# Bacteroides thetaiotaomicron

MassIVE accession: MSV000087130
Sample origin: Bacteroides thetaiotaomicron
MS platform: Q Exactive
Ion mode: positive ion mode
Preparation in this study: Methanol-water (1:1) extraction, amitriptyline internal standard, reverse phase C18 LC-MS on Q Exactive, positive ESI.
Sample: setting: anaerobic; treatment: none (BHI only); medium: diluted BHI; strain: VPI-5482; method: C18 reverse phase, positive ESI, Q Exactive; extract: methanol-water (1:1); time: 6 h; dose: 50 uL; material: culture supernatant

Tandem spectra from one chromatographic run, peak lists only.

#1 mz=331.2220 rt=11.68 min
331.2220 ... 100
176.9892 ... 5
98.9842 ... 12
62.9821 ... 55
